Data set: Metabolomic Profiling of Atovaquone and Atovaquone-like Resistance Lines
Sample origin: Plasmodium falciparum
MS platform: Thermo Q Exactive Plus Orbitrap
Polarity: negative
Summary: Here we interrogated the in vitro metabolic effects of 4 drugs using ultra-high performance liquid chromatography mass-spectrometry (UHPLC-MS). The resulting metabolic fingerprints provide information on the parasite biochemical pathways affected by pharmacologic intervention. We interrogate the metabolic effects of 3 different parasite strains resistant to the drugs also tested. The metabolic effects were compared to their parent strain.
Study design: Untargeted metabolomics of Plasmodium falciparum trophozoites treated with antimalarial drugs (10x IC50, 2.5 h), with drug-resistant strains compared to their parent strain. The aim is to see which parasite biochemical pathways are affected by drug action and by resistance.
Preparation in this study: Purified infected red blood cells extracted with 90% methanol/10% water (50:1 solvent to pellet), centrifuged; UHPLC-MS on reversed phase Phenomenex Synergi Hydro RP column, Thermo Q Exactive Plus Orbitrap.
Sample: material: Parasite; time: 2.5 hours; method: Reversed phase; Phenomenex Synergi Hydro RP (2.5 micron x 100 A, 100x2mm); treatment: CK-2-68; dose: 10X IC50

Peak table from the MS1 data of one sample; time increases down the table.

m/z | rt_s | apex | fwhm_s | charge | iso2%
401.258 | 1199 | 1.8e5 | 7 | 1 | 28
457.365 | 1199 | 1.5e5 | 18 | 1 | -
263.166 | 1199 | 1.3e5 | 7 | - | -
301.250 | 1199 | 1.0e5 | 6 | - | -
592.434 | 1199 | 1.0e5 | 6 | - | -
292.192 | 1200 | 2.8e5 | 5 | 1 | -
332.224 | 1200 | 1.6e5 | 7 | 1 | -
511.375 | 1200 | 1.5e5 | 11 | 1 | -
656.560 | 1200 | 1.1e5 | 9 | 1 | -
455.423 | 1200 | 6.1e5 | 16 | 1 | 4
296.223 | 1200 | 2.7e5 | 12 | 1 | -
433.346 | 1200 | 2.5e5 | 12 | 1 | -
338.271 | 1200 | 1.3e5 | 11 | 1 | -
411.287 | 1201 | 4.0e5 | 17 | - | -
288.218 | 1201 | 2.6e5 | 6 | 1 | -
340.250 | 1201 | 2.4e5 | 8 | 1 | -
451.318 | 1201 | 1.5e5 | 15 | 1 | -
411.324 | 1201 | 1.2e5 | 17 | - | -
453.298 | 1202 | 2.1e5 | 7 | 1 | -
448.307 | 1202 | 2.0e5 | 6 | 1 | -
329.281 | 1202 | 1.6e5 | 14 | 1 | -
484.376 | 1202 | 1.7e5 | 7 | 1 | -
460.332 | 1202 | 8.9e4 | 7 | - | -
380.245 | 1203 | 9.3e4 | 8 | - | -
314.234 | 1203 | 1.4e5 | 8 | - | -
310.239 | 1204 | 3.3e5 | 6 | 1 | -
405.277 | 1204 | 9.8e4 | 24 | - | -
343.261 | 1204 | 6.7e5 | 8 | 1 | -
399.323 | 1204 | 3.2e5 | 15 | - | -
429.297 | 1204 | 2.1e5 | 15 | 1 | -
429.370 | 1204 | 1.6e5 | 11 | 1 | -
387.243 | 1204 | 1.1e5 | 14 | 1 | 34
412.290 | 1204 | 9.5e4 | 16 | - | -
350.217 | 1204 | 9.4e4 | 5 | - | -
302.190 | 1205 | 2.9e5 | 5 | 1 | 27
533.433 | 1205 | 2.7e5 | 4 | 1 | -
493.365 | 1205 | 1.6e5 | 6 | 1 | -
405.253 | 1205 | 1.6e5 | 7 | - | -
309.255 | 1205 | 1.5e5 | 5 | - | -
354.266 | 1206 | 4.2e5 | 9 | 1 | -
345.232 | 1206 | 1.0e5 | 5 | - | -
438.359 | 1206 | 7.0e5 | 6 | 1 | 4
413.104 | 1206 | 5.7e5 | 6 | 1 | 8
449.303 | 1206 | 1.5e5 | 12 | 1 | -
377.258 | 1206 | 1.4e5 | 6 | - | -
341.281 | 1206 | 1.0e5 | 15 | - | -
467.244 | 1206 | 8.9e4 | 6 | - | -
371.292 | 1207 | 3.8e5 | 13 | 1 | -
441.297 | 1207 | 1.7e5 | 8 | 1 | -
401.303 | 1207 | 5.8e5 | 8 | 1 | -
389.259 | 1207 | 5.7e5 | 8 | 1 | 31
353.281 | 1207 | 5.5e5 | 10 | 1 | -
485.233 | 1207 | 3.8e5 | 7 | 1 | -
272.223 | 1207 | 3.0e5 | 6 | 1 | -
435.287 | 1207 | 2.9e5 | 10 | 1 | -
381.277 | 1207 | 2.2e5 | 8 | 1 | -
416.277 | 1207 | 1.8e5 | 7 | - | -
441.334 | 1207 | 1.6e5 | 10 | - | -
580.434 | 1207 | 1.3e5 | 8 | 1 | -
457.402 | 1207 | 1.2e5 | 7 | 1 | -
361.250 | 1208 | 1.5e5 | 7 | 1 | -
494.464 | 1208 | 1.2e5 | 6 | - | -
493.962 | 1209 | 5.8e5 | 5 | - | -
391.274 | 1209 | 5.8e5 | 7 | 1 | 30
487.249 | 1209 | 3.2e5 | 7 | 1 | -
418.293 | 1209 | 2.5e5 | 7 | - | -
355.297 | 1209 | 1.7e5 | 10 | 1 | -
988.932 | 1209 | 1.3e5 | 6 | 1 | -
420.264 | 1209 | 9.2e4 | 9 | - | -
371.256 | 1210 | 1.8e5 | 11 | 1 | -
444.309 | 1210 | 1.4e5 | 10 | 1 | -
255.208 | 1210 | 1.2e5 | 12 | - | -
334.239 | 1210 | 1.1e5 | 12 | - | -
582.449 | 1210 | 1.0e5 | 14 | 1 | -
305.176 | 1210 | 9.9e4 | 5 | - | -
443.386 | 1210 | 1.6e5 | 12 | 1 | -
343.233 | 1210 | 9.9e4 | 7 | - | -
408.276 | 1210 | 9.4e4 | 7 | 1 | -
407.281 | 1212 | 1.7e5 | 6 | 1 | 14
399.287 | 1212 | 4.9e5 | 8 | 1 | -
471.381 | 1212 | 2.3e5 | 8 | 1 | -
376.233 | 1212 | 1.7e5 | 5 | - | -
465.334 | 1212 | 1.3e5 | 28 | - | -
466.366 | 1212 | 1.2e5 | 7 | 1 | -
262.182 | 1212 | 9.7e4 | 7 | - | -
297.153 | 1213 | 2.1e5 | 7 | 1 | -
339.266 | 1213 | 1.6e5 | 7 | 1 | -
465.298 | 1213 | 1.2e5 | 7 | 1 | 64
285.207 | 1213 | 1.0e5 | 5 | - | -
437.339 | 1213 | 2.8e5 | 7 | 1 | -
288.218 | 1213 | 2.5e5 | 9 | 1 | -
335.211 | 1214 | 1.2e5 | 11 | - | -
375.266 | 1215 | 3.5e5 | 7 | 1 | -
405.314 | 1216 | 1.6e5 | 17 | 1 | -
320.224 | 1216 | 9.3e4 | 12 | 1 | -
302.234 | 1218 | 7.2e5 | 6 | 1 | -
568.543 | 1218 | 6.2e5 | 9 | 1 | 7
393.349 | 1218 | 5.3e5 | 7 | 1 | -
340.214 | 1218 | 2.9e5 | 7 | 1 | -
280.192 | 1218 | 2.1e5 | 7 | 1 | -
397.308 | 1218 | 1.8e5 | 9 | 1 | -
408.259 | 1218 | 1.4e5 | 6 | 1 | -
409.344 | 1218 | 9.4e4 | 9 | 1 | -
415.355 | 1219 | 3.3e5 | 7 | 1 | -
359.256 | 1220 | 3.0e5 | 7 | 1 | -
518.961 | 1220 | 1.6e5 | 7 | - | -
481.402 | 1221 | 3.7e5 | 8 | 1 | -
254.249 | 1221 | 2.1e5 | 6 | 1 | -
298.239 | 1221 | 1.2e5 | 7 | 1 | -
447.324 | 1221 | 1.0e5 | 7 | 1 | -
269.213 | 1222 | 4.0e5 | 9 | 1 | -
419.293 | 1222 | 1.8e5 | 19 | 1 | -
463.301 | 1222 | 1.7e5 | 7 | 1 | -
462.305 | 1222 | 8.9e4 | 7 | - | -
346.260 | 1224 | 5.1e5 | 6 | 1 | -
477.334 | 1224 | 1.2e5 | 8 | 1 | -
298.203 | 1224 | 2.1e5 | 7 | 1 | -
676.164 | 1224 | 2.0e5 | 16 | - | -
401.258 | 1224 | 1.7e5 | 7 | 1 | 33
309.175 | 1225 | 3.7e5 | 6 | 1 | -
355.297 | 1227 | 5.5e5 | 8 | 1 | -
427.282 | 1227 | 2.2e5 | 9 | 1 | -
283.239 | 1228 | 6.8e5 | 7 | 1 | -
328.250 | 1228 | 2.4e5 | 7 | 1 | -
498.428 | 1228 | 1.1e5 | 26 | 1 | -
391.274 | 1229 | 4.9e5 | 7 | 1 | 31
325.287 | 1229 | 4.0e5 | 6 | 1 | -
361.263 | 1229 | 2.9e5 | 6 | 1 | 32
325.185 | 1229 | 2.1e5 | 12 | 1 | -
421.308 | 1229 | 2.1e5 | 7 | 1 | -
401.303 | 1229 | 1.6e5 | 9 | 1 | -
487.249 | 1229 | 1.5e5 | 6 | 1 | -
279.164 | 1229 | 1.4e5 | 6 | 1 | -
418.293 | 1229 | 1.4e5 | 6 | - | -
473.397 | 1229 | 1.2e5 | 23 | 1 | -
443.350 | 1229 | 1.0e5 | 9 | 1 | -
413.339 | 1229 | 9.2e4 | 7 | 1 | -
412.271 | 1229 | 1.1e5 | 7 | 1 | -
455.386 | 1230 | 5.8e5 | 9 | 1 | 4
386.292 | 1230 | 3.2e5 | 7 | 1 | -
389.282 | 1231 | 1.1e5 | 7 | 1 | -
415.355 | 1231 | 3.7e5 | 11 | 1 | -
311.169 | 1232 | 4.7e5 | 8 | 1 | 5
271.228 | 1232 | 3.5e5 | 8 | 1 | -
361.271 | 1233 | 9.0e4 | 10 | 1 | -
399.324 | 1234 | 2.8e5 | 16 | 1 | -
365.282 | 1234 | 2.5e5 | 7 | 1 | -
441.334 | 1234 | 2.4e5 | 9 | 1 | -
353.201 | 1234 | 2.2e5 | 6 | 1 | -
281.224 | 1234 | 1.1e5 | 12 | 1 | -
451.355 | 1234 | 1.6e5 | 7 | 1 | -
467.350 | 1234 | 1.5e5 | 24 | 1 | -
466.366 | 1234 | 1.0e5 | 6 | 1 | -
293.188 | 1236 | 1.8e5 | 6 | 1 | -
457.402 | 1237 | 3.7e5 | 8 | 1 | -
345.277 | 1237 | 3.5e5 | 7 | 1 | -
449.303 | 1237 | 2.9e5 | 6 | 1 | -
433.357 | 1237 | 9.4e4 | 8 | - | -
413.376 | 1237 | 3.4e5 | 9 | 1 | -
399.360 | 1237 | 2.9e5 | 7 | 1 | -
397.381 | 1237 | 1.0e5 | 8 | 1 | -
397.227 | 1238 | 1.2e5 | 6 | 1 | -
475.263 | 1238 | 1.1e5 | 6 | 1 | -
296.224 | 1239 | 1.9e5 | 6 | 1 | -
359.256 | 1239 | 1.8e5 | 6 | 1 | -
367.261 | 1240 | 2.5e5 | 8 | 1 | -
421.381 | 1240 | 1.9e5 | 16 | 1 | -
428.314 | 1241 | 3.3e5 | 10 | 1 | -
258.208 | 1241 | 2.2e5 | 7 | 1 | -
481.402 | 1241 | 2.0e5 | 10 | 1 | -
453.296 | 1242 | 1.3e5 | 6 | 1 | -
433.310 | 1243 | 4.9e5 | 6 | 1 | 13
476.320 | 1243 | 4.4e5 | 6 | - | -
334.239 | 1243 | 1.8e5 | 7 | 1 | -
432.314 | 1243 | 1.1e5 | 6 | - | -
367.297 | 1243 | 9.7e4 | 8 | 1 | -
794.952 | 1244 | 3.1e5 | 5 | 1 | -
342.266 | 1244 | 1.0e5 | 7 | 1 | -
428.350 | 1244 | 3.1e5 | 7 | 1 | -
405.290 | 1244 | 9.7e4 | 12 | 1 | 29
390.249 | 1246 | 2.3e5 | 6 | 1 | -
389.252 | 1246 | 1.2e5 | 6 | 1 | 32
443.386 | 1246 | 5.0e5 | 6 | 1 | 5
250.145 | 1246 | 4.1e5 | 5 | 1 | -
413.303 | 1246 | 2.3e5 | 9 | 1 | -
483.381 | 1246 | 1.2e5 | 8 | 1 | -
596.575 | 1247 | 3.9e5 | 8 | 1 | 8
702.599 | 1247 | 9.8e4 | 7 | 1 | -
293.180 | 1248 | 3.2e5 | 6 | 1 | 5
400.308 | 1248 | 2.7e5 | 6 | 1 | -
324.255 | 1248 | 1.1e5 | 7 | 1 | -
265.181 | 1249 | 8.9e4 | 6 | 1 | -
415.355 | 1250 | 3.4e5 | 8 | 1 | -
512.444 | 1250 | 2.3e5 | 24 | - | -
429.370 | 1250 | 2.0e5 | 8 | 1 | -
354.266 | 1250 | 1.4e5 | 10 | 1 | -
325.185 | 1251 | 4.4e5 | 9 | 1 | 4
330.229 | 1252 | 8.9e4 | 6 | 1 | -
365.243 | 1252 | 3.2e5 | 7 | 1 | -
568.470 | 1252 | 3.0e5 | 6 | 1 | -
